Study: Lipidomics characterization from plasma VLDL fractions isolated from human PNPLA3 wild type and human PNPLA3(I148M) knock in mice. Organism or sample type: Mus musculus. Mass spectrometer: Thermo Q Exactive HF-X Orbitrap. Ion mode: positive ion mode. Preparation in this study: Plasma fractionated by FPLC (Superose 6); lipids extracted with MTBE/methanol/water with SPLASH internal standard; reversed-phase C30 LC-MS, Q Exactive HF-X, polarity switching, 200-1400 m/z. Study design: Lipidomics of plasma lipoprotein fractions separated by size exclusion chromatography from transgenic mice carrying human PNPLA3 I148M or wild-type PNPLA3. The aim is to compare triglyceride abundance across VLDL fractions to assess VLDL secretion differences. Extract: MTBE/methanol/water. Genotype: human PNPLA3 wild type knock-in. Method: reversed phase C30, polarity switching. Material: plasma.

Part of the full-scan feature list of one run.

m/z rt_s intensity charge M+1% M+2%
212.1395 1393 1.3e5 - - -
963.9076 1394 4.7e5 - - -
897.8248 1394 3.6e5 1 57 -
406.2929 1394 1.9e5 - - -
255.1449 1394 1.7e5 - - -
343.2455 1394 1.7e5 - - -
249.1329 1394 1.6e5 - - -
245.1606 1394 1.4e5 - - -
219.1450 1395 3.0e5 - - -
378.3210 1395 1.9e5 - - -
571.4614 1395 1.8e5 - - -
1072.0622 1395 1.7e5 - - -
407.3346 1395 1.7e5 - - -
466.3762 1395 1.5e5 - - -
268.1397 1395 1.5e5 - - -
311.2076 1395 1.3e5 - - -
204.1240 1396 1.6e5 - - -
209.1648 1396 1.6e5 - - -
591.5659 1396 1.5e5 - - -
964.9114 1397 3.2e5 - - -
210.0985 1397 2.1e5 - - -
235.1178 1397 1.8e5 - - -
216.1595 1397 1.5e5 - - -
335.9781 1397 1.4e5 - - -
279.1577 1397 1.4e5 - - -
309.1670 1397 1.3e5 - - -
483.2719 1398 2.4e5 - - -
275.1464 1398 2.1e5 - - -
320.2557 1398 1.9e5 - - -
1071.9397 1398 1.7e5 - - -
533.5408 1398 1.6e5 - - -
740.7014 1398 1.6e5 - - -
354.2849 1398 1.4e5 - - -
252.1085 1398 1.4e5 - - -
524.3674 1399 1.9e5 - - -
937.0050 1399 1.8e5 - - -
293.1969 1399 1.5e5 - - -
600.4685 1399 1.5e5 - - -
739.7039 1399 1.4e5 - - -
668.6179 1400 2.0e5 - - -
309.1533 1400 1.4e5 - - -
414.2695 1400 1.4e5 - - -
370.3548 1401 2.0e5 - - -
222.1348 1401 1.7e5 - - -
871.8097 1402 2.7e5 - - -
593.5887 1402 2.3e5 - - -
267.1435 1402 1.6e5 - - -
322.2717 1402 1.4e5 - - -
1126.1213 1402 2.6e5 - - -
311.1826 1402 1.9e5 - - -
922.8803 1402 1.8e5 - - -
830.7103 1402 1.7e5 - - -
440.3140 1402 1.7e5 - - -
295.1514 1402 1.7e5 - - -
229.1048 1402 1.6e5 - - -
264.1811 1402 1.5e5 - - -
276.1067 1404 4.0e5 - - -
257.1359 1404 1.8e5 - - -
214.1802 1404 1.3e5 - - -
254.1610 1404 1.3e5 - - -
517.2565 1405 5.2e5 - - -
278.1600 1405 1.7e5 - - -
273.1312 1405 1.6e5 - - -
429.3187 1405 1.4e5 - - -
563.5338 1405 1.4e5 - - -
249.1329 1406 1.6e5 - - -
432.2806 1407 1.9e5 - - -
329.1569 1407 1.7e5 - - -
384.3474 1407 1.5e5 - - -
815.7181 1407 1.5e5 - - -
907.8876 1408 1.8e5 - - -
477.4782 1408 1.4e5 - - -
271.1764 1408 1.4e5 - - -
311.2077 1408 1.4e5 - - -
224.9083 1409 1.5e5 - - -
906.8852 1409 1.8e5 - - -
689.6444 1409 1.6e5 - - -
216.1456 1409 1.3e5 - - -
475.3935 1410 1.7e5 - - -
311.1827 1410 1.7e5 - - -
201.1235 1410 1.6e5 - - -
329.2445 1410 1.5e5 - - -
201.1597 1411 2.8e5 - - -
381.3403 1412 1.8e5 - - -
218.1081 1412 1.7e5 - - -
321.2642 1412 1.7e5 - - -
600.4687 1412 1.5e5 - - -
874.7857 1412 1.3e5 - - -
509.4746 1413 1.7e5 - - -
232.1654 1413 1.5e5 - - -
276.1567 1413 1.4e5 - - -
279.1576 1413 1.4e5 - - -
215.0791 1414 4.6e5 - - -
320.2558 1414 2.2e5 - - -
240.1530 1414 1.7e5 - - -
946.9168 1415 7.0e5 1 71 30
376.3185 1415 5.4e5 - - -
374.3027 1415 4.9e5 - - -
875.7555 1415 2.0e5 - - -
518.2600 1415 1.8e5 - - -
